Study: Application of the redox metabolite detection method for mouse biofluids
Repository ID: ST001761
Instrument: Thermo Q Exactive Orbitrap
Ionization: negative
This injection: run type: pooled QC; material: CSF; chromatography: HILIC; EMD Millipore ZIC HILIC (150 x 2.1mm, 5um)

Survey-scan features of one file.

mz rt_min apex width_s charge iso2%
143.108 2.19 1.3e6 13 - -
242.176 2.24 4.3e5 7 1 -
129.092 2.27 5.8e5 6 - -
215.020 2.34 4.9e5 9 1 -
143.108 2.39 8.2e5 8 - -
192.013 2.42 1.8e6 8 1 -
206.004 2.42 4.5e5 8 1 -
138.020 2.42 4.3e5 20 - -
236.002 2.44 8.6e5 6 1 4
279.992 2.44 4.5e5 6 1 5
155.986 2.44 5.6e6 6 1 33
115.076 2.44 1.8e6 8 1 -
515.981 2.44 1.2e6 6 1 6
199.976 2.44 9.9e5 6 1 33
125.988 2.44 7.4e5 6 1 27
381.001 2.44 7.3e5 6 1 8
503.981 2.44 7.0e5 6 1 10
129.056 2.44 6.0e5 9 - -
161.036 2.44 4.3e5 6 1 -
135.056 2.47 8.3e6 6 1 -
121.041 2.47 6.7e5 8 - -
149.036 2.47 4.5e5 6 - -
165.067 2.47 4.3e5 6 1 -
182.987 2.62 1.2e6 15 1 5
381.981 2.64 4.1e6 12 1 9
185.009 2.67 8.4e5 14 1 -
91.022 2.77 1.5e6 44 - -
170.001 2.79 1.2e6 15 1 31
115.076 2.92 4.4e5 9 - -
120.999 2.95 3.0e6 47 - -
180.988 2.95 7.9e5 71 - -
157.014 3.02 1.3e7 17 1 1
178.992 3.05 1.6e7 76 1 -
148.994 3.05 8.8e6 81 1 4
222.982 3.05 3.7e6 48 - -
147.020 3.05 6.0e5 69 1 -
290.979 3.07 7.4e5 17 - -
121.029 3.10 6.7e5 27 - -
381.970 3.12 2.1e6 18 1 8
446.971 3.12 2.0e6 47 - -
458.909 3.20 3.9e6 18 1 17
120.999 3.20 2.8e6 12 - -
107.991 3.20 6.9e5 8 - -
115.076 3.20 4.8e5 39 - -
365.975 3.22 5.1e6 17 1 8
122.991 3.22 1.5e6 8 - -
167.989 3.22 5.3e5 20 - -
410.960 3.25 2.7e6 15 1 7
274.984 3.25 2.4e6 17 1 10
126.968 3.25 2.1e6 8 - -
319.969 3.25 1.4e6 16 1 9
150.986 3.25 7.2e5 18 1 20
187.025 3.27 2.5e6 16 1 -
110.991 3.27 2.2e6 5 - -
111.009 3.27 4.9e5 27 - -
124.994 3.35 1.5e6 9 - -
120.999 3.37 2.8e6 43 - -
170.010 3.37 2.3e6 18 - -
110.991 3.40 5.6e6 9 - -
183.066 3.40 5.5e5 16 - -
338.958 3.42 1.6e6 20 1 2
143.108 3.42 8.2e5 73 - -
114.968 3.42 4.6e5 19 - -
426.937 3.44 6.1e7 20 1 12
292.964 3.44 3.0e6 22 1 -
91.022 3.45 1.1e6 25 - -
136.004 3.45 1.1e6 12 - -
135.971 3.45 6.6e5 55 - -
154.963 3.47 1.6e7 24 1 3
186.957 3.47 3.8e6 21 - -
107.991 3.47 3.7e6 13 - -
185.964 3.47 2.7e6 21 - -
230.947 3.47 7.9e5 25 - -
170.958 3.47 4.5e5 24 - -
126.968 3.49 6.4e6 13 1 9
289.954 3.49 1.3e6 21 1 -
123.009 3.49 8.7e5 21 - -
184.961 3.52 4.1e7 24 - -
228.951 3.52 8.8e6 21 1 -
156.959 3.52 1.6e6 24 - -
429.936 3.52 1.2e6 20 1 7
822.913 3.52 7.3e5 15 - -
89.024 3.52 6.6e5 22 - -
185.960 3.52 6.3e5 18 - -
117.019 3.52 5.0e5 15 - -
382.948 3.54 7.8e5 24 - -
261.958 3.54 5.4e5 18 - -
294.960 3.54 4.4e5 19 - -
135.030 3.54 4.3e5 16 - -
142.963 3.57 1.2e6 24 - -
291.957 3.57 6.2e5 20 - -
122.991 3.59 1.4e7 13 - -
139.989 3.59 4.8e6 7 - -
154.993 3.62 5.6e5 10 - -
153.988 3.64 8.7e5 7 - -
258.026 3.64 4.9e5 7 - -
273.984 3.67 4.3e5 3 - -
185.009 3.72 3.1e6 19 - -
812.923 3.72 1.2e6 15 - -
394.916 3.72 4.7e5 3 - -
176.984 3.74 7.4e5 7 - -
141.985 3.74 7.0e5 10 - -
122.991 3.76 2.8e7 10 - -
258.095 3.76 1.2e6 7 - -
197.481 3.76 1.1e6 7 - -
153.988 3.76 9.6e5 7 - -
395.007 3.76 5.8e5 6 - -
246.970 3.76 5.7e5 6 - -
395.181 3.76 4.4e5 4 - -
110.991 3.79 2.5e7 10 - -
257.939 3.81 9.5e5 7 - -
258.090 3.84 1.7e6 8 - -
258.016 3.84 1.4e6 6 - -
257.931 3.84 1.4e6 3 - -
197.977 3.84 1.3e6 13 - -
129.019 3.84 1.1e6 16 - -
258.024 3.84 7.9e5 7 - -
258.020 3.86 1.0e6 4 - -
138.992 3.89 2.0e6 10 - -
153.988 3.89 2.0e6 9 - -
197.480 3.89 1.7e6 10 - -
257.951 3.89 1.6e6 7 - -
139.023 3.89 1.1e6 7 - -
261.990 3.89 9.3e5 10 - -
352.971 3.91 6.5e6 29 1 -
793.941 3.91 5.4e6 28 1 -
135.986 3.91 5.0e6 18 - -
168.045 3.91 1.8e6 9 - -
228.996 3.91 1.6e6 13 - -
154.994 3.91 9.9e5 26 - -
78.906 3.91 9.4e5 13 - -
257.967 3.94 2.2e7 29 - -
232.974 3.94 1.8e7 31 1 -
394.938 3.94 6.3e6 29 - -
199.983 3.94 4.8e6 31 - -
171.988 3.94 4.7e6 29 - -
193.008 3.94 4.0e6 101 - -
214.995 3.94 2.4e6 21 - -
202.987 3.94 2.2e6 28 - -
277.995 3.94 2.0e6 4 - -
82.996 3.94 1.8e6 21 - -
229.016 3.94 1.7e6 21 - -
202.013 3.94 1.5e6 16 - -
398.956 3.94 1.4e6 28 - -
394.923 3.94 1.4e6 6 - -
154.996 3.94 1.1e6 6 - -
321.985 3.94 1.0e6 4 - -
173.026 3.94 1.0e6 13 - -
233.986 3.94 8.8e5 13 - -
278.978 3.94 6.1e5 7 - -
140.982 3.96 1.6e7 18 - -
244.973 3.96 6.2e6 29 - -
216.979 3.96 5.6e6 31 - -
258.004 3.96 4.7e6 22 - -
225.997 3.96 3.8e6 17 - -
232.986 3.96 3.3e6 25 - -
201.002 3.96 3.1e6 32 - -
229.959 3.96 2.8e6 23 - -
229.975 3.96 2.2e6 15 - -
164.989 3.96 2.2e6 31 - -
94.996 3.96 1.5e6 28 - -
206.990 3.96 1.5e6 15 - -
286.971 3.96 1.2e6 25 - -
215.987 3.96 1.1e6 18 - -
352.981 3.96 8.8e5 31 - -
306.985 3.98 1.5e8 30 1 9
197.987 3.98 9.8e7 32 - -
153.997 3.98 9.3e7 34 - -
199.010 3.98 1.5e7 32 - -
172.023 3.98 9.7e6 26 - -
233.981 3.98 8.5e6 26 1 16
257.963 3.98 8.3e6 24 - -
217.987 3.98 5.7e6 28 - -
151.981 3.98 3.2e6 29 - -
276.988 3.98 2.9e6 17 - -
394.931 3.98 2.1e6 15 - -
261.996 3.98 2.0e6 19 - -
184.023 3.98 1.8e6 26 - -
260.969 3.98 1.5e6 10 - -
416.947 3.98 1.1e6 30 - -
207.982 3.98 1.0e6 6 - -
258.548 3.98 8.2e5 7 - -
259.984 4.01 2.4e8 31 1 8
350.975 4.01 5.9e7 29 - -
122.991 4.01 4.5e7 26 - -
257.996 4.01 1.8e7 28 1 -
138.020 4.01 1.5e7 32 - -
396.970 4.01 1.2e7 4 - -
261.973 4.01 5.9e6 15 1 -
245.982 4.01 4.9e6 29 - -
205.974 4.01 2.6e6 31 - -
234.969 4.01 1.9e6 18 - -
176.984 4.01 1.6e6 21 - -
228.008 4.01 1.5e6 11 - -
217.982 4.01 1.1e6 7 - -
395.175 4.01 8.3e5 10 - -
261.512 4.03 1.1e6 28 - -
138.986 4.03 3.8e8 31 1 1
229.987 4.03 3.0e8 30 1 9
275.979 4.03 5.8e7 30 1 -
303.974 4.03 4.3e7 31 1 10
213.992 4.03 1.3e7 31 - -
228.013 4.03 1.1e7 30 - -
155.993 4.03 4.7e6 29 - -
162.002 4.03 4.6e6 29 - -
201.992 4.03 3.5e6 29 - -
256.974 4.03 3.3e6 9 - -
139.985 4.03 3.1e6 26 - -
394.944 4.03 3.1e6 35 - -
177.979 4.03 2.9e6 25 - -
124.987 4.03 2.4e6 23 - -
212.018 4.03 2.0e6 25 - -
123.999 4.03 1.9e6 22 - -
188.984 4.03 1.6e6 19 - -
246.970 4.03 1.1e6 10 - -
257.982 4.06 2.8e9 31 1 9
152.989 4.06 2.0e8 34 1 5
169.992 4.06 9.8e7 32 1 -
273.976 4.06 5.5e7 31 1 9
196.979 4.06 2.5e7 32 - -
227.005 4.06 1.9e7 29 - -
107.991 4.06 1.1e7 34 - -
124.994 4.06 7.7e6 31 - -
230.981 4.06 6.9e6 28 - -
204.979 4.06 6.1e6 32 - -
215.995 4.06 5.4e6 31 - -
123.994 4.06 4.4e6 23 - -
175.010 4.06 4.1e6 26 - -
123.986 4.06 2.7e6 25 - -
106.996 4.06 2.3e6 23 - -
212.984 4.06 2.1e6 23 - -
259.963 4.06 1.8e6 19 - -
241.974 4.06 1.7e6 16 - -
398.967 4.06 1.5e6 19 - -
105.022 4.06 1.3e6 15 - -
244.008 4.06 6.7e5 9 - -
231.990 4.08 2.4e7 31 - -
260.992 4.08 9.3e6 29 - -
110.991 4.08 3.7e7 12 1 6
200.018 4.08 2.2e7 31 1 5
242.982 4.08 1.6e7 30 - -
351.979 4.08 8.8e6 28 - -
203.995 4.08 6.7e6 31 - -
277.975 4.08 5.8e6 28 - -
214.987 4.08 3.5e6 32 - -
226.009 4.08 2.8e6 9 - -
168.984 4.08 2.8e6 35 - -
159.985 4.08 2.6e6 25 - -
197.977 4.08 2.3e6 7 - -
134.007 4.08 2.3e6 31 - -
185.969 4.08 2.3e6 32 - -
301.011 4.08 1.9e6 19 - -
141.985 4.08 1.7e6 19 - -
261.520 4.10 1.5e6 31 - -
205.986 4.11 1.2e7 31 - -
198.990 4.11 7.9e6 29 - -
396.970 4.11 7.4e6 4 - -
232.993 4.11 2.9e6 29 - -
174.002 4.11 2.8e6 29 - -
138.992 4.11 2.4e6 16 - -
138.991 4.11 1.8e6 12 - -
189.979 4.11 1.6e6 15 - -
233.977 4.11 1.3e6 4 - -
154.997 4.11 9.0e5 12 - -
228.979 4.13 2.8e6 28 - -
243.985 4.13 2.3e6 25 - -
229.998 4.13 2.0e6 15 - -
258.030 4.13 1.7e6 9 - -
173.007 4.13 1.5e6 26 - -
207.982 4.13 8.2e5 6 - -
790.942 4.15 6.4e7 32 1 21
155.000 4.15 6.6e6 31 - -
171.015 4.15 4.7e6 31 - -
794.938 4.15 2.0e6 6 - -
258.012 4.15 1.9e6 3 - -
87.885 4.15 1.8e6 32 - -
87.883 4.15 1.6e6 31 - -
168.046 4.15 1.5e6 16 - -
262.977 4.15 9.2e5 6 - -
258.548 4.15 7.2e5 6 - -
394.965 4.18 9.5e8 35 1 8
75.009 4.18 2.1e6 13 - -
98.743 4.18 1.8e6 29 - -
321.985 4.18 1.2e6 6 - -
234.985 4.18 9.1e5 12 - -
381.982 4.18 8.6e5 7 - -
217.982 4.18 6.5e5 6 - -
394.753 4.18 6.4e5 6 - -
257.935 4.20 1.7e6 5 - -
257.951 4.20 1.1e6 6 - -
170.991 4.20 9.2e5 7 - -
262.989 4.20 8.3e5 16 - -
257.875 4.20 7.4e5 6 - -
325.185 4.20 5.0e5 4 - -
197.480 4.23 1.1e6 9 - -
184.961 4.23 1.1e6 28 - -
233.977 4.23 7.1e5 5 - -
140.991 4.25 7.4e5 6 - -
253.218 4.28 6.5e5 5 - -
283.264 4.28 4.9e5 88 - -
812.923 4.30 1.5e6 21 - -
87.009 4.30 7.4e5 12 - -
139.023 4.30 4.3e5 6 - -
76.970 4.35 4.4e5 79 - -
276.988 4.40 1.5e6 3 - -
426.937 4.40 1.5e6 3 1 -
416.947 4.40 9.7e5 5 1 18
143.108 4.40 8.3e5 55 - -
311.168 4.40 7.4e5 3 - -
794.939 4.40 6.8e5 4 - -
382.965 4.40 6.7e5 14 - -
218.104 4.40 5.2e5 19 - -
199.170 4.42 7.2e5 201 1 -
259.018 4.47 5.7e5 21 - -
117.019 4.47 4.8e5 25 - -
350.009 4.50 4.4e5 20 - -
228.013 4.65 1.1e7 35 1 1
94.981 4.65 4.2e6 13 - -
129.019 4.65 1.2e6 25 1 -
276.017 4.67 8.8e5 37 1 -
759.973 4.67 5.0e5 40 - -
272.002 4.70 4.5e6 35 1 2
198.015 4.70 2.6e6 37 - -
94.981 4.74 4.0e6 6 - -
269.039 4.74 8.5e5 36 - -
275.013 4.77 7.0e6 37 - -
362.993 4.77 6.5e6 37 1 2
758.970 4.77 1.7e6 34 - -
245.015 4.77 7.6e5 34 1 -
230.008 4.79 5.3e5 31 - -
94.981 4.84 4.2e6 16 - -
110.991 4.84 1.4e6 7 - -
129.019 4.97 1.2e6 7 - -
174.099 4.97 9.6e5 19 - -
89.024 5.02 5.8e6 6 - -
89.024 5.12 1.6e7 7 - -
394.965 5.14 2.2e8 3 1 8
257.982 5.14 1.3e8 3 1 9
306.985 5.14 2.0e7 3 1 8
790.942 5.14 1.6e7 6 1 22
229.987 5.14 1.3e7 3 1 8
350.976 5.14 4.1e6 3 1 7
426.937 5.14 3.2e6 3 1 14
275.979 5.14 2.5e6 3 - -
273.976 5.14 2.4e6 3 1 6
110.991 5.14 2.3e6 6 - -
303.975 5.14 1.8e6 3 1 -
260.993 5.14 1.8e6 3 1 8
178.992 5.14 1.4e6 6 - -
135.971 5.14 9.9e5 104 - -
184.961 5.14 8.6e5 6 - -
261.980 5.14 8.0e5 3 - -
232.974 5.14 7.7e5 3 1 10
227.005 5.14 7.1e5 3 - -
276.988 5.14 6.4e5 3 - -
140.982 5.14 6.2e5 6 - -
242.982 5.14 5.9e5 3 - -
148.994 5.14 5.9e5 6 - -
87.885 5.14 4.7e5 6 - -
321.985 5.14 4.4e5 3 - -
91.022 5.24 1.2e6 71 - -
89.024 5.34 2.3e7 12 - -
90.028 5.39 7.8e5 21 - -
115.076 5.42 4.6e5 79 - -
129.019 5.44 1.6e6 16 - -
89.024 5.47 2.1e7 9 - -
426.937 5.47 9.0e5 3 1 12
143.108 5.47 7.8e5 99 - -
200.020 5.52 5.4e5 36 - -
137.105 5.52 4.3e5 11 - -
89.024 5.59 2.0e7 8 - -
187.042 5.59 1.6e6 20 1 -
137.105 5.59 5.7e5 14 - -
129.019 5.62 1.6e6 8 - -
394.965 5.69 8.3e7 3 1 8
257.981 5.69 2.5e7 3 - -
89.024 5.69 1.8e7 9 1 -
306.985 5.69 6.8e6 3 1 8
790.942 5.69 4.2e6 6 1 23
259.984 5.69 2.5e6 3 - -
426.937 5.69 2.3e6 3 1 11
229.987 5.69 2.3e6 3 1 9
259.977 5.69 2.2e6 3 1 8
260.993 5.69 7.2e5 3 1 6
350.976 5.69 5.7e5 3 1 14
178.992 5.69 5.2e5 6 - -
275.979 5.69 4.9e5 3 - -
394.965 5.79 7.1e7 3 1 8
306.985 5.79 5.4e6 3 1 8
790.942 5.79 3.2e6 6 1 24
426.937 5.79 1.5e6 3 1 13
260.993 5.79 5.2e5 3 1 10
350.975 5.79 4.9e5 3 1 7
89.024 5.82 9.2e6 5 - -
111.009 5.82 5.1e5 29 - -
89.024 5.89 5.9e6 8 - -
790.942 5.92 1.6e6 8 1 22
426.937 5.92 9.3e5 4 1 17
111.009 6.02 1.1e6 8 - -
254.015 6.02 7.9e5 27 - -
